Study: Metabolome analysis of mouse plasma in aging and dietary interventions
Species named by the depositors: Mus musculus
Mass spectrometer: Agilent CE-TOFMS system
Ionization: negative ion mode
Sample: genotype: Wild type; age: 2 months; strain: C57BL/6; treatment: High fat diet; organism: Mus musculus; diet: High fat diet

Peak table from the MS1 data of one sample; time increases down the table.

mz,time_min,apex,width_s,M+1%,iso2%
117.947,12.50,1.5e3,5,-,-
123.993,12.51,2.0e3,13,-,-
124.040,12.51,1.8e3,8,-,-
77.023,12.53,1.7e3,35,-,-
118.856,12.54,1.7e3,6,-,-
294.981,12.54,1.3e3,90,-,-
118.331,12.55,2.0e3,7,-,-
61.313,12.56,2.1e3,9,-,-
118.755,12.56,1.8e3,6,-,-
61.719,12.56,1.6e3,10,-,-
58.704,12.58,4.6e3,7,-,-
60.953,12.58,2.5e3,5,-,-
61.508,12.58,1.8e3,6,-,-
118.888,12.58,1.6e3,5,-,-
58.941,12.59,4.6e3,6,-,-
118.072,12.59,2.0e3,5,-,-
92.458,12.59,1.9e3,5,-,-
194.988,12.59,1.6e3,12,-,-
58.972,12.60,4.4e3,4,-,-
120.900,12.60,2.8e3,7,-,-
106.025,12.60,1.8e3,20,-,-
120.414,12.61,4.6e3,4,-,-
60.564,12.61,4.1e3,10,-,-
60.582,12.61,3.7e3,11,-,-
118.514,12.61,2.0e3,5,-,-
61.769,12.61,1.4e3,9,-,-
62.071,12.62,1.4e3,6,-,-
60.840,12.63,2.8e3,4,-,-
61.162,12.63,2.4e3,8,-,-
92.359,12.63,2.4e3,4,-,-
60.211,12.64,6.7e3,7,-,-
124.035,12.64,2.0e3,3,-,-
118.927,12.64,2.0e3,8,-,-
121.894,12.64,1.4e3,7,-,-
118.957,12.65,1.9e3,5,-,-
61.363,12.66,2.1e3,5,-,-
61.089,12.68,3.2e3,9,-,-
60.166,12.69,7.1e3,32,-,-
120.478,12.69,4.5e3,7,-,-
62.028,12.69,2.4e3,5,-,-
